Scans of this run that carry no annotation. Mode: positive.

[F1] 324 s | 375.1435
[121.0682, 73]|[135.0777, 62]|[143.0885, 74]|[165.0977, 37]|[177.0974, 42]|
[199.1157, 51]|[205.1230, 42]|[247.1317, 47]|[279.1648, 51]|[282.8809, 39]|
[287.1641, 51]|[299.1690, 45]|[300.1695, 39]|[301.1784, 46]|[307.1900, 90]|
[310.1690, 40]|[313.1841, 100]|[331.1933, 44]|[358.2538, 42]|[359.2189, 69]|
[360.2225, 43]|[373.1964, 78]

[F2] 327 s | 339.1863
[115.9766, 10]|[135.0822, 7]|[135.1192, 7]|[141.1314, 9]|[163.1118, 8]|
[171.1189, 7]|[198.2532, 7]|[207.1110, 7]|[217.1465, 10]|[224.9148, 7]|
[263.1921, 7]|[277.1270, 7]|[294.1895, 9]|[300.1615, 7]|[315.1967, 7]|
[317.1250, 9]|[317.1958, 8]|[319.2262, 9]|[321.2487, 8]|[336.1909, 8]|
[337.1036, 7]|[337.2340, 100]

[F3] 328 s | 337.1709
[104.0675, 36]|[111.0794, 27]|[129.0934, 36]|[132.0904, 38]|[156.0789, 30]|
[168.9578, 34]|[183.1164, 27]|[203.1500, 42]|[208.1407, 36]|[221.0998, 39]|
[242.1631, 28]|[258.2735, 46]|[261.1917, 42]|[265.1752, 29]|[265.2141, 36]|
[270.9841, 33]|[289.1944, 38]|[290.1935, 41]|[291.1977, 32]|[305.1573, 32]|
[335.1848, 28]|[335.2178, 100]

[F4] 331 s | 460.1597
[91.8759, 54]|[161.0804, 45]|[175.0829, 52]|[181.0893, 47]|[188.1079, 84]|
[214.1287, 55]|[232.9811, 58]|[233.0934, 45]|[255.0794, 44]|[259.1314, 49]|
[260.1382, 51]|[303.1552, 44]|[352.2192, 45]|[366.2459, 100]|[367.2466, 49]|
[372.1370, 45]|[383.2155, 44]|[388.7357, 49]|[389.2066, 52]|[440.1908, 45]|
[441.2393, 44]|[442.2514, 48]

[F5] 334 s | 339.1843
[129.0059, 3]|[144.0979, 3]|[161.1316, 4]|[162.9198, 3]|[169.1242, 3]|
[194.0963, 4]|[196.7975, 4]|[204.7737, 3]|[235.1618, 4]|[236.8828, 3]|
[243.0538, 3]|[259.2991, 3]|[263.1164, 3]|[265.1441, 4]|[287.1623, 3]|
[299.1657, 6]|[319.2390, 3]|[333.0010, 3]|[336.8976, 3]|[337.1063, 3]|
[337.2356, 100]|[337.3799, 3]

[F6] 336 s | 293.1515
[123.1173, 22]|[127.1147, 23]|[140.1039, 27]|[149.0217, 100]|[150.0415, 25]|
[157.1060, 23]|[159.0875, 28]|[160.1342, 66]|[161.0638, 25]|[165.0990, 22]|
[176.9769, 26]|[194.1051, 21]|[201.1259, 25]|[203.1402, 24]|[225.8817, 26]|
[226.9501, 24]|[239.1182, 26]|[252.1308, 21]|[273.2125, 45]|[274.2206, 26]|
[289.1897, 21]|[290.1857, 22]

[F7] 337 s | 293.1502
[103.0377, 12]|[109.0679, 13]|[143.0898, 14]|[147.0804, 15]|[147.1166, 12]|
[149.0232, 54]|[158.9680, 21]|[160.1351, 100]|[161.1336, 22]|[165.1248, 14]|
[181.0853, 14]|[191.1063, 13]|[196.1427, 15]|[226.9569, 12]|[233.1104, 14]|
[236.9541, 17]|[262.0984, 13]|[263.2038, 25]|[273.2201, 29]|[277.0835, 13]|
[291.1169, 12]|[291.1526, 21]

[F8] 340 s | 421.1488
[120.0898, 47]|[171.1159, 48]|[193.0898, 45]|[205.0855, 70]|[217.0966, 52]|
[220.9396, 49]|[221.1141, 82]|[244.1517, 46]|[287.1612, 65]|[288.9211, 100]|
[291.1275, 52]|[292.1253, 45]|[293.1022, 54]|[331.1591, 55]|[343.2332, 57]|
[348.1909, 49]|[373.0282, 52]|[373.1982, 82]|[375.6808, 49]|[382.7369, 45]|
[418.2742, 51]|[419.2445, 78]

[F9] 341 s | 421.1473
[124.0202, 30]|[135.9456, 30]|[147.0397, 35]|[159.0780, 31]|[163.0325, 32]|
[185.0839, 32]|[187.1062, 30]|[193.0730, 37]|[211.0988, 32]|[232.1367, 34]|
[247.1298, 65]|[286.1229, 38]|[287.1639, 75]|[316.1552, 48]|[321.1442, 54]|
[331.1518, 44]|[333.1663, 47]|[352.9147, 31]|[365.1606, 31]|[387.2500, 43]|
[400.1843, 39]|[419.2353, 100]

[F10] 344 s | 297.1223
[101.0003, 46]|[135.1167, 67]|[158.1537, 60]|[158.1863, 53]|[159.1237, 47]|
[176.0264, 48]|[183.1136, 47]|[203.1783, 51]|[207.0856, 56]|[217.1604, 52]|
[233.1602, 47]|[236.9462, 47]|[249.1942, 63]|[251.1999, 47]|[257.2508, 100]|
[258.2737, 100]|[263.2446, 53]|[266.1258, 56]|[277.1843, 46]|[280.2538, 77]|
[295.1582, 61]|[295.2291, 51]

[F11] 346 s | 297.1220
[105.9368, 59]|[107.0909, 52]|[128.1160, 64]|[157.0573, 56]|[158.9733, 53]|
[162.0990, 98]|[171.0697, 60]|[175.1118, 61]|[195.0827, 54]|[204.1105, 54]|
[220.9334, 58]|[221.1475, 58]|[233.1962, 55]|[236.0316, 64]|[236.0897, 78]|
[251.2006, 65]|[251.2363, 55]|[253.1798, 56]|[257.2510, 54]|[259.0656, 100]|
[289.0938, 59]|[295.1885, 72]

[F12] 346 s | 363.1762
[95.0882, 69]|[111.0455, 66]|[117.9714, 64]|[121.0998, 66]|[130.0353, 64]|
[143.1027, 69]|[145.1044, 64]|[147.0790, 77]|[149.0572, 71]|[154.0791, 87]|
[173.1346, 70]|[187.1098, 71]|[223.1465, 74]|[227.1084, 69]|[251.1827, 70]|
[261.0896, 67]|[293.1068, 66]|[297.1987, 83]|[318.1694, 80]|[319.2600, 73]|
[323.1615, 74]|[361.2357, 100]

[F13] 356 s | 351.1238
[101.0588, 27]|[123.0097, 35]|[129.1049, 28]|[161.0986, 53]|[162.1383, 27]|
[179.9056, 32]|[182.0901, 27]|[195.0990, 92]|[197.0740, 27]|[203.1483, 31]|
[222.1606, 28]|[223.1287, 52]|[230.1300, 31]|[240.1345, 28]|[249.1757, 26]|
[306.9211, 30]|[307.0466, 33]|[333.2024, 32]|[333.2370, 28]|[348.2642, 28]|
[349.1856, 100]|[349.2371, 39]

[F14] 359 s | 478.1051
[129.0755, 32]|[143.0985, 38]|[158.1095, 32]|[167.1012, 31]|[170.7998, 36]|
[171.1146, 38]|[196.1085, 30]|[205.0821, 40]|[213.0798, 37]|[281.1020, 36]|
[307.1476, 36]|[315.0689, 33]|[331.7323, 36]|[335.1223, 30]|[344.2524, 90]|
[385.2183, 49]|[393.2794, 34]|[395.8763, 33]|[400.9682, 35]|[417.2841, 38]|
[420.1915, 34]|[476.2401, 100]

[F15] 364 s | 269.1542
[53.0315, 9]|[109.1084, 8]|[113.0595, 15]|[113.0988, 25]|[121.1025, 16]|
[122.1089, 8]|[127.0758, 45]|[129.0867, 8]|[135.0826, 15]|[135.1224, 8]|
[139.1104, 24]|[149.1014, 8]|[164.1524, 9]|[177.1643, 14]|[187.1490, 12]|
[195.1752, 57]|[203.1792, 11]|[205.1604, 13]|[223.0639, 8]|[223.1699, 100]|
[223.2125, 8]|[229.0757, 10]

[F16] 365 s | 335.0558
[97.0681, 9]|[105.0685, 16]|[125.0988, 8]|[145.1032, 14]|[147.0803, 9]|
[160.9873, 8]|[163.0795, 9]|[177.1266, 12]|[196.9788, 9]|[197.1296, 8]|
[205.1259, 11]|[209.9830, 8]|[214.9222, 9]|[225.1653, 9]|[231.0846, 9]|
[243.1753, 13]|[259.2833, 8]|[267.0269, 11]|[289.1771, 9]|[310.9638, 8]|
[333.1377, 16]|[333.2034, 100]

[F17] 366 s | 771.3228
[157.1052, 64]|[165.0343, 73]|[215.0448, 70]|[245.1119, 80]|[261.0453, 76]|
[266.1367, 86]|[291.1928, 100]|[301.1439, 68]|[308.9495, 73]|[313.1361, 77]|
[333.1434, 82]|[351.2148, 79]|[388.2286, 65]|[389.2683, 82]|[401.2249, 77]|
[406.1846, 65]|[413.1440, 74]|[446.2224, 64]|[455.3309, 71]|[619.1547, 83]|
[767.5328, 73]|[768.4847, 67]

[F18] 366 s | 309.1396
[110.0337, 10]|[121.0624, 14]|[123.0442, 6]|[142.0246, 5]|[165.0860, 8]|
[191.1054, 5]|[193.1162, 5]|[194.1286, 28]|[195.1342, 5]|[219.1715, 6]|
[222.1574, 7]|[235.1302, 100]|[236.1357, 9]|[237.1363, 6]|[247.1651, 6]|
[249.1506, 5]|[263.1622, 9]|[265.1794, 7]|[268.2355, 7]|[291.1945, 10]|
[292.2029, 6]|[293.2039, 5]

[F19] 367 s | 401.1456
[135.0803, 45]|[158.9688, 45]|[161.1337, 52]|[176.0435, 46]|[184.1093, 45]|
[193.1187, 42]|[219.0955, 44]|[220.1019, 41]|[259.1743, 45]|[267.7948, 46]|
[269.1533, 58]|[278.1437, 43]|[281.1885, 41]|[285.1867, 42]|[299.1689, 44]|
[301.1439, 78]|[306.1020, 45]|[335.1287, 100]|[357.2067, 55]|[363.1091, 49]|
[377.1736, 46]|[399.2181, 68]

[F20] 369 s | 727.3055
[197.1326, 39]|[209.1075, 38]|[239.1395, 39]|[309.2057, 100]|[335.1311, 70]|
[353.2280, 50]|[353.8715, 39]|[355.1191, 37]|[361.1117, 41]|[367.2275, 46]|
[369.2360, 43]|[371.0851, 39]|[376.2895, 38]|[388.2407, 36]|[396.1773, 42]|
[401.2461, 86]|[431.0785, 38]|[434.1453, 39]|[441.3044, 43]|[445.2634, 63]|
[455.8664, 37]|[485.0872, 42]

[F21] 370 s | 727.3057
[171.0652, 40]|[222.1497, 39]|[235.1387, 77]|[245.1121, 44]|[265.1057, 51]|
[292.1977, 45]|[303.0671, 49]|[309.1999, 46]|[326.2140, 38]|[360.9551, 50]|
[393.1527, 40]|[401.2286, 88]|[413.2447, 52]|[442.7534, 44]|[445.2559, 100]|
[447.2619, 40]|[451.2811, 38]|[538.0556, 41]|[566.0824, 50]|[585.4045, 44]|
[594.1124, 42]|[725.4392, 72]

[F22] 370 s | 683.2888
[123.1188, 34]|[135.0133, 32]|[194.0491, 35]|[207.1010, 30]|[229.1107, 30]|
[241.0913, 34]|[243.1092, 35]|[244.9626, 33]|[256.1402, 37]|[263.0910, 30]|
[299.1928, 30]|[351.0697, 35]|[351.2114, 34]|[394.1836, 31]|[395.1877, 40]|
[395.9951, 33]|[401.2292, 99]|[402.2342, 100]|[557.2919, 31]|[644.4069, 30]|
[662.4535, 33]|[665.5967, 37]

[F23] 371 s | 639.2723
[122.0370, 36]|[209.1171, 66]|[223.1231, 35]|[223.1561, 39]|[226.9651, 36]|
[238.1557, 39]|[239.1209, 53]|[261.0518, 37]|[281.1720, 52]|[285.1162, 39]|
[301.1819, 38]|[353.2251, 55]|[359.1614, 45]|[359.2220, 58]|[360.2218, 68]|
[361.2372, 74]|[363.1037, 77]|[363.2513, 100]|[365.2647, 47]|[381.1211, 44]|
[382.1158, 41]|[636.4652, 44]

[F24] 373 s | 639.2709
[111.0081, 31]|[149.0237, 30]|[219.1465, 34]|[227.1232, 40]|[232.1022, 30]|
[235.0650, 28]|[250.9975, 29]|[260.1685, 35]|[261.0453, 63]|[301.1426, 38]|
[358.2306, 45]|[359.2196, 85]|[360.2164, 51]|[362.2339, 31]|[363.1087, 62]|
[363.2505, 100]|[365.2647, 42]|[381.1261, 65]|[421.0647, 31]|[459.2544, 29]|
[619.5710, 31]|[636.4654, 31]

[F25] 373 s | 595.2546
[147.1109, 14]|[152.0437, 15]|[156.0798, 17]|[159.1144, 16]|[197.0543, 15]|
[239.0901, 14]|[245.1552, 14]|[249.1693, 15]|[287.1460, 14]|[298.7386, 16]|
[301.1400, 39]|[315.1926, 56]|[316.1989, 20]|[317.1146, 100]|[318.1160, 25]|
[319.2323, 26]|[320.2254, 19]|[398.0647, 14]|[456.2445, 17]|[505.3849, 14]|
[517.4310, 19]|[593.3621, 19]

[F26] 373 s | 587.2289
[129.0868, 7]|[135.0110, 7]|[180.1111, 7]|[235.1311, 60]|[257.0358, 7]|
[291.1938, 7]|[301.1408, 84]|[302.1430, 19]|[303.1432, 7]|[307.6988, 7]|
[309.2038, 100]|[310.2083, 46]|[310.3011, 8]|[312.2250, 8]|[313.1786, 7]|
[318.1670, 8]|[319.2043, 8]|[358.2231, 8]|[387.2884, 7]|[450.1826, 7]|
[463.3058, 7]|[573.3987, 7]

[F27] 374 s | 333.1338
[119.0853, 18]|[123.0790, 11]|[139.1438, 10]|[152.0854, 11]|[159.0818, 12]|
[163.0897, 11]|[171.1146, 11]|[192.1107, 14]|[195.1010, 13]|[200.1449, 11]|
[222.0765, 12]|[231.1358, 11]|[232.1443, 95]|[233.1455, 15]|[235.0765, 12]|
[240.0942, 11]|[264.1312, 18]|[272.1450, 11]|[273.1478, 100]|[274.1476, 22]|
[287.1605, 41]|[331.2201, 17]

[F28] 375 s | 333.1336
[108.0881, 9]|[141.0396, 9]|[159.1193, 10]|[169.1057, 10]|[192.1097, 14]|
[192.9030, 8]|[197.0709, 10]|[225.1878, 8]|[232.1428, 14]|[233.1496, 12]|
[241.1033, 8]|[243.1096, 9]|[247.1307, 10]|[259.1102, 9]|[272.1349, 12]|
[273.1460, 100]|[274.1508, 22]|[287.1661, 10]|[292.2258, 9]|[296.1404, 9]|
[299.2923, 9]|[315.1905, 9]

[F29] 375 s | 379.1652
[105.0766, 3]|[115.0378, 3]|[145.1012, 2]|[147.1204, 3]|[151.1142, 3]|
[159.0791, 2]|[177.0662, 3]|[189.0204, 2]|[191.1063, 4]|[192.1090, 3]|
[218.1724, 3]|[235.0627, 4]|[243.1903, 2]|[249.1515, 2]|[263.1575, 3]|
[291.1567, 10]|[292.1617, 3]|[301.1418, 100]|[302.1452, 9]|[321.2407, 3]|
[342.1646, 2]|[363.2514, 3]

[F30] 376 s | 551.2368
[99.0464, 89]|[127.0375, 86]|[141.0538, 91]|[145.0976, 82]|[166.0583, 96]|
[180.0815, 86]|[200.1139, 91]|[201.0377, 84]|[201.0800, 82]|[203.0459, 88]|
[259.1195, 82]|[271.1625, 82]|[272.3040, 93]|[276.1957, 79]|[315.0227, 80]|
[321.1551, 91]|[333.9137, 96]|[365.6767, 96]|[376.2543, 88]|[402.8546, 95]|
[424.2839, 86]|[449.2074, 100]

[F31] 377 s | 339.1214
[121.1024, 11]|[133.0782, 9]|[135.0110, 9]|[139.1204, 10]|[141.0757, 9]|
[147.1134, 9]|[148.0464, 11]|[153.0957, 10]|[155.1461, 10]|[164.0798, 10]|
[202.8874, 9]|[204.9817, 10]|[224.9105, 10]|[231.1786, 9]|[261.1549, 10]|
[275.1969, 15]|[293.2199, 14]|[295.2269, 17]|[300.8127, 9]|[301.1428, 100]|
[319.2261, 16]|[337.2363, 82]

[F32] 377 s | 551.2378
[169.0826, 65]|[184.1230, 100]|[195.1012, 78]|[253.0446, 60]|[273.0634, 62]|
[273.1458, 78]|[274.1529, 60]|[276.1862, 75]|[276.9705, 57]|[301.1387, 66]|
[328.8285, 65]|[331.1310, 59]|[331.1636, 75]|[333.1728, 79]|[341.9836, 62]|
[373.1772, 72]|[373.8886, 69]|[419.2784, 65]|[455.1021, 93]|[463.2461, 62]|
[514.8138, 60]|[530.0177, 91]

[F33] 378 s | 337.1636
[111.0861, 20]|[119.0921, 20]|[121.1027, 20]|[135.0071, 22]|[135.0860, 28]|
[173.1357, 21]|[193.1264, 29]|[195.1405, 25]|[233.1286, 22]|[244.2225, 20]|
[258.2836, 23]|[265.2489, 20]|[273.1495, 20]|[276.9082, 20]|[279.1112, 24]|
[292.2065, 21]|[293.2119, 36]|[295.1151, 21]|[318.2069, 20]|[319.2235, 30]|
[322.0305, 20]|[335.2217, 100]

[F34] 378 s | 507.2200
[107.9706, 60]|[155.0647, 62]|[171.0656, 55]|[175.1207, 54]|[176.0304, 76]|
[185.0642, 67]|[227.1877, 62]|[229.1234, 54]|[249.1134, 74]|[257.1042, 62]|
[265.1193, 64]|[291.1292, 54]|[301.1410, 54]|[323.9581, 58]|[333.1299, 79]|
[339.1678, 60]|[362.6630, 62]|[367.1864, 79]|[381.2007, 59]|[403.9832, 72]|
[421.2047, 100]|[487.1943, 58]

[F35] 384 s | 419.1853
[149.0195, 23]|[172.9553, 39]|[193.0837, 51]|[194.0915, 36]|[207.1047, 27]|
[235.0592, 23]|[235.1385, 28]|[259.0603, 23]|[274.1276, 31]|[275.1366, 27]|
[291.1263, 38]|[299.1619, 38]|[321.2436, 32]|[328.1734, 27]|[331.2482, 23]|
[335.1820, 23]|[345.2012, 23]|[361.2212, 43]|[384.2299, 25]|[386.2335, 35]|
[417.2339, 35]|[419.1828, 100]

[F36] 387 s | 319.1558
[107.0876, 26]|[117.0577, 30]|[119.0880, 35]|[160.1383, 32]|[171.0919, 32]|
[187.1139, 32]|[189.1308, 26]|[229.1207, 28]|[233.1350, 30]|[254.9102, 36]|
[258.2858, 27]|[259.2589, 35]|[259.2845, 29]|[273.1782, 27]|[275.1729, 31]|
[275.2324, 27]|[285.1343, 38]|[285.2318, 29]|[291.1529, 28]|[299.2043, 50]|
[317.1142, 61]|[317.2108, 100]

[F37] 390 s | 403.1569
[105.0323, 7]|[119.0880, 7]|[138.0660, 8]|[153.0791, 7]|[166.0849, 6]|
[197.1334, 7]|[207.1025, 13]|[215.1480, 7]|[217.1210, 12]|[245.1163, 7]|
[245.1973, 7]|[247.1705, 7]|[315.1594, 43]|[316.1604, 17]|[317.1696, 10]|
[325.2113, 9]|[327.1794, 7]|[340.1990, 7]|[357.2048, 7]|[367.2367, 7]|
[385.2378, 10]|[401.2302, 100]

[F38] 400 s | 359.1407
[69.0692, 13]|[149.0587, 21]|[151.1128, 13]|[153.1412, 14]|[165.0932, 12]|
[220.9321, 16]|[231.1379, 69]|[232.1389, 18]|[243.1335, 14]|[272.1761, 100]|
[273.1778, 20]|[277.2155, 16]|[278.2224, 26]|[289.1749, 20]|[291.2054, 12]|
[298.2458, 13]|[315.2091, 14]|[318.1659, 15]|[323.2568, 20]|[324.2607, 15]|
[357.1436, 22]|[357.2017, 17]

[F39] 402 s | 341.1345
[93.8976, 53]|[95.0852, 53]|[135.1229, 52]|[147.0709, 61]|[151.0723, 77]|
[155.1793, 50]|[159.1170, 51]|[173.0997, 53]|[173.1169, 63]|[177.1126, 59]|
[181.1259, 51]|[189.0930, 48]|[254.9522, 50]|[256.1642, 48]|[271.2236, 51]|
[293.2144, 100]|[295.6806, 47]|[297.1915, 61]|[300.0800, 50]|[301.1410, 83]|
[331.2092, 55]|[339.2864, 55]

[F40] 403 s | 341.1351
[111.0446, 69]|[140.9983, 63]|[151.1115, 56]|[157.1189, 58]|[159.1170, 59]|
[171.0846, 71]|[173.1339, 74]|[202.1343, 74]|[205.1000, 54]|[217.1233, 100]|
[218.1302, 60]|[231.1346, 57]|[235.0905, 58]|[240.2410, 66]|[279.1815, 64]|
[283.1691, 77]|[299.1847, 61]|[301.1371, 66]|[308.2249, 74]|[322.2456, 56]|
[323.2003, 69]|[324.1567, 71]

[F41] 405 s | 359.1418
[192.1126, 4]|[195.0988, 5]|[220.9309, 4]|[231.1368, 22]|[232.1442, 13]|
[271.1645, 6]|[272.1756, 60]|[273.1782, 11]|[284.1759, 4]|[287.1615, 5]|
[288.9413, 6]|[301.1554, 7]|[301.1776, 7]|[305.1721, 5]|[313.1789, 100]|
[314.1844, 12]|[315.1862, 5]|[323.2615, 5]|[341.2097, 14]|[342.2097, 7]|
[343.2308, 5]|[357.2041, 9]

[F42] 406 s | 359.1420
[143.0780, 3]|[195.1028, 3]|[231.1351, 9]|[232.1442, 8]|[233.1428, 3]|
[261.1437, 3]|[272.1744, 11]|[273.1605, 3]|[285.1839, 6]|[301.1392, 3]|
[301.1769, 8]|[302.1853, 3]|[312.1701, 7]|[313.1786, 100]|[314.1815, 16]|
[315.1509, 3]|[330.1815, 4]|[334.8587, 3]|[341.2104, 17]|[342.2150, 6]|
[357.2015, 4]|[357.2395, 4]

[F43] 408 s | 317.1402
[93.0127, 28]|[111.0488, 29]|[128.0926, 33]|[143.0853, 35]|[145.1018, 31]|
[157.1014, 30]|[159.1172, 52]|[184.1647, 30]|[201.1268, 43]|[202.8038, 32]|
[213.0028, 33]|[218.1987, 30]|[231.1378, 63]|[233.1874, 34]|[237.1617, 38]|
[239.0857, 30]|[247.1742, 38]|[255.1727, 63]|[261.2563, 29]|[301.2222, 32]|
[308.2213, 29]|[315.2252, 100]

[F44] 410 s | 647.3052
[151.1209, 9]|[165.1299, 9]|[206.1223, 9]|[226.9484, 9]|[235.1350, 16]|
[247.1331, 15]|[251.1565, 9]|[259.0894, 9]|[273.1436, 10]|[275.1608, 36]|
[317.2149, 9]|[318.2154, 15]|[320.1416, 9]|[321.2448, 10]|[335.2199, 100]|
[336.2253, 14]|[341.2019, 10]|[349.1817, 11]|[357.2502, 10]|[415.1833, 9]|
[536.2551, 9]|[645.4384, 10]

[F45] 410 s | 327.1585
[119.0866, 28]|[129.0875, 26]|[155.0923, 31]|[155.1099, 30]|[207.0992, 30]|
[225.0400, 30]|[232.0578, 28]|[233.1870, 31]|[253.1567, 33]|[259.1151, 43]|
[267.2742, 26]|[273.1602, 37]|[279.2268, 30]|[285.2768, 31]|[286.3091, 95]|
[286.3523, 26]|[288.3154, 27]|[301.0732, 30]|[303.2904, 29]|[309.1682, 30]|
[325.1312, 39]|[325.2169, 100]

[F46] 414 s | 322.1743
[91.0559, 47]|[98.0710, 46]|[117.0749, 44]|[119.0923, 44]|[130.0703, 49]|
[142.1247, 43]|[144.0910, 42]|[145.1031, 78]|[151.0742, 46]|[162.0957, 45]|
[168.0911, 41]|[179.1064, 43]|[188.0896, 52]|[189.1281, 73]|[196.1260, 45]|
[212.1550, 42]|[219.2122, 50]|[221.1172, 80]|[228.1825, 48]|[238.1703, 41]|
[277.2531, 42]|[320.2231, 100]

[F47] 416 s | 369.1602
[129.0693, 62]|[137.1379, 61]|[166.0798, 77]|[175.1317, 74]|[179.0933, 58]|
[195.1048, 60]|[211.0061, 58]|[235.1284, 100]|[265.1393, 62]|[292.2037, 60]|
[293.1296, 68]|[327.2305, 73]|[328.0799, 62]|[335.2114, 70]|[335.2879, 60]|
[337.2072, 88]|[348.2546, 60]|[351.2674, 66]|[352.2019, 58]|[354.3674, 82]|
[360.8963, 70]|[367.2874, 64]

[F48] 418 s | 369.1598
[61.0119, 19]|[142.0655, 23]|[152.0640, 22]|[153.0699, 26]|[165.0683, 31]|
[179.1198, 19]|[222.1239, 23]|[227.0801, 24]|[227.1101, 22]|[233.0378, 33]|
[235.1284, 100]|[238.1537, 21]|[279.0884, 19]|[289.9527, 20]|[291.1918, 23]|
[293.2076, 34]|[309.2070, 42]|[327.0757, 38]|[327.2270, 32]|[328.0760, 31]|
[354.3747, 21]|[367.2101, 20]

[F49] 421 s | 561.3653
[92.0632, 68]|[107.0863, 79]|[123.1173, 51]|[137.1450, 70]|[143.1088, 60]|
[151.1161, 57]|[157.1037, 56]|[189.1619, 80]|[206.0435, 54]|[241.0710, 51]|
[247.1271, 51]|[257.1140, 65]|[261.2175, 60]|[279.2307, 60]|[291.1336, 52]|
[291.1743, 54]|[349.2876, 51]|[386.7154, 65]|[433.8659, 51]|[469.4124, 57]|
[515.4463, 100]|[517.4379, 90]

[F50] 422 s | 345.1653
[131.0872, 48]|[141.1283, 59]|[159.1181, 56]|[161.1300, 58]|[185.1382, 55]|
[194.1281, 44]|[208.8904, 67]|[218.2095, 73]|[235.1332, 66]|[263.2418, 49]|
[281.2562, 100]|[283.2098, 48]|[288.1200, 49]|[299.2500, 49]|[300.2319, 74]|
[302.9515, 65]|[303.1004, 47]|[315.1992, 55]|[319.2315, 47]|[327.2522, 50]|
[342.2105, 49]|[343.2198, 94]

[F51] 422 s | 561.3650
[64.0090, 51]|[107.0900, 52]|[135.1234, 56]|[151.1579, 61]|[157.1039, 54]|
[160.1212, 50]|[171.1132, 51]|[223.1786, 54]|[237.1881, 50]|[259.1706, 51]|
[261.1149, 80]|[262.1706, 58]|[293.1447, 54]|[307.2823, 100]|[315.2054, 99]|
[390.3457, 71]|[469.4008, 54]|[498.4342, 62]|[506.7584, 51]|[515.4519, 87]|
[558.3533, 51]|[559.3289, 81]

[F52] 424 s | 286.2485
[103.0778, 43]|[121.1053, 36]|[131.0821, 43]|[135.1159, 39]|[137.1217, 51]|
[167.1460, 36]|[173.1363, 85]|[178.1680, 45]|[185.1326, 54]|[189.1285, 51]|
[197.1365, 40]|[201.1097, 47]|[213.1653, 45]|[215.2096, 49]|[227.9299, 69]|
[244.0524, 59]|[260.2407, 42]|[268.2982, 39]|[269.2542, 52]|[284.2892, 73]|
[284.3290, 100]|[286.2515, 51]

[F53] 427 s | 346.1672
[93.0701, 73]|[121.1008, 65]|[136.0843, 73]|[157.0661, 65]|[167.0352, 66]|
[189.0489, 82]|[217.1022, 60]|[242.1069, 63]|[248.1100, 63]|[253.0743, 56]|
[257.1520, 71]|[265.1620, 77]|[291.2182, 81]|[300.7210, 77]|[307.1386, 66]|
[337.2291, 100]|[344.3259, 61]

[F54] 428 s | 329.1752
[117.0718, 18]|[131.0877, 22]|[133.1000, 16]|[135.1216, 16]|[145.1024, 17]|
[151.1109, 26]|[173.1343, 21]|[185.1355, 37]|[185.1673, 16]|[186.1407, 18]|
[195.1176, 19]|[201.1261, 16]|[217.1542, 18]|[223.1510, 15]|[241.1924, 16]|
[255.2073, 15]|[265.1942, 18]|[283.2060, 57]|[286.3101, 19]|[327.1848, 27]|
[327.2319, 100]|[329.1709, 39]

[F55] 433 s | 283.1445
[95.0853, 48]|[97.0983, 46]|[133.1007, 94]|[142.1062, 45]|[144.0771, 50]|
[161.1318, 74]|[163.1493, 59]|[169.0992, 65]|[181.1007, 47]|[185.0975, 48]|
[188.1775, 54]|[197.1339, 50]|[199.1057, 46]|[203.1808, 44]|[209.1364, 47]|
[217.1936, 80]|[235.2046, 100]|[238.1912, 51]|[264.1946, 49]|[268.3051, 49]|
[275.1704, 44]|[281.1871, 85]

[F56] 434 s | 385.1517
[177.0889, 5]|[178.0952, 8]|[181.0836, 8]|[217.1203, 6]|[218.1276, 6]|
[231.1361, 4]|[244.1412, 6]|[257.1518, 34]|[258.1563, 11]|[261.1450, 7]|
[297.1826, 12]|[298.1911, 73]|[299.1907, 15]|[315.1941, 7]|[327.1931, 9]|
[328.1982, 5]|[338.1848, 6]|[339.1938, 100]|[340.1977, 18]|[356.1961, 6]|
[367.2229, 17]|[368.2306, 8]

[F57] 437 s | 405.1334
[135.0813, 10]|[136.0892, 10]|[157.0839, 9]|[175.1609, 10]|[185.0515, 10]|
[193.0842, 12]|[207.1539, 10]|[211.0094, 9]|[226.1790, 9]|[237.1144, 10]|
[263.1599, 30]|[263.1928, 10]|[273.1375, 10]|[279.2354, 9]|[337.2352, 100]|
[338.2411, 9]|[359.2175, 33]|[362.2690, 10]|[385.1871, 12]|[397.2804, 13]|
[403.2960, 10]|[405.1318, 11]

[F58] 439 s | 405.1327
[151.0089, 5]|[173.1420, 6]|[187.0903, 7]|[217.1558, 5]|[221.1591, 6]|
[223.1670, 6]|[246.1651, 5]|[251.1677, 5]|[254.1400, 5]|[263.1623, 21]|
[264.1677, 6]|[271.0800, 5]|[277.1815, 5]|[319.2142, 5]|[328.1821, 5]|
[337.2359, 100]|[338.2385, 12]|[343.0397, 5]|[347.1650, 5]|[359.2178, 38]|
[360.2243, 10]|[361.1661, 5]

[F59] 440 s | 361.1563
[151.0783, 21]|[155.0853, 15]|[231.1353, 14]|[232.1434, 92]|[233.1483, 14]|
[234.1599, 37]|[235.1323, 76]|[236.1364, 24]|[237.1545, 14]|[249.1480, 18]|
[251.1676, 13]|[273.1478, 16]|[274.1504, 17]|[274.1883, 15]|[275.1608, 29]|
[286.1880, 13]|[303.1946, 14]|[315.1438, 17]|[315.1932, 100]|[325.2181, 21]|
[343.2252, 22]|[359.2152, 25]

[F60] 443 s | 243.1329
[135.1177, 7]|[149.1338, 12]|[155.0657, 8]|[157.0768, 8]|[158.0869, 9]|
[161.1345, 10]|[170.0870, 7]|[171.0930, 30]|[179.1500, 6]|[183.0937, 7]|
[185.1089, 21]|[186.1166, 85]|[187.1194, 8]|[200.1322, 45]|[201.1029, 6]|
[201.1387, 21]|[202.1430, 21]|[213.1389, 73]|[214.1428, 8]|[215.1694, 7]|
[227.1521, 20]|[228.1629, 100]

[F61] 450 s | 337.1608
[107.0883, 21]|[123.0451, 19]|[166.0958, 28]|[167.1059, 16]|[177.1277, 46]|
[181.0833, 20]|[195.1008, 23]|[195.1391, 16]|[207.1374, 15]|[221.1138, 15]|
[222.1606, 15]|[233.1896, 16]|[235.1317, 100]|[236.1338, 21]|[263.1658, 64]|
[277.1752, 14]|[316.7166, 18]|[319.2259, 35]|[320.2322, 13]|[321.2457, 16]|
[335.1981, 33]|[335.2585, 14]

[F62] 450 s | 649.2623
[189.0160, 4]|[271.0934, 4]|[319.2260, 100]|[320.2287, 18]|[321.2317, 3]|
[353.1735, 12]|[354.1734, 3]

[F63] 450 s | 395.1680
[150.0229, 3]|[157.0096, 3]|[189.0180, 12]|[190.0185, 4]|[200.0846, 4]|
[230.0145, 3]|[230.0990, 4]|[271.0939, 13]|[275.1317, 3]|[282.1467, 3]|
[316.1291, 4]|[319.2275, 14]|[320.2320, 5]|[327.2459, 4]|[330.2549, 3]|
[343.2245, 3]|[353.1739, 100]|[354.1772, 24]|[355.1812, 6]|[357.6959, 3]|
[371.1884, 3]|[393.2126, 10]

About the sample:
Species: Cyanobacteria
Instrument: maXis
Preparation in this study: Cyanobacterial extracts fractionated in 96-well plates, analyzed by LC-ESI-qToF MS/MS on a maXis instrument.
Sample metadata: method: LC-ESI-qToF MS/MS, maXis
Project: Cyanobacteria
Accession: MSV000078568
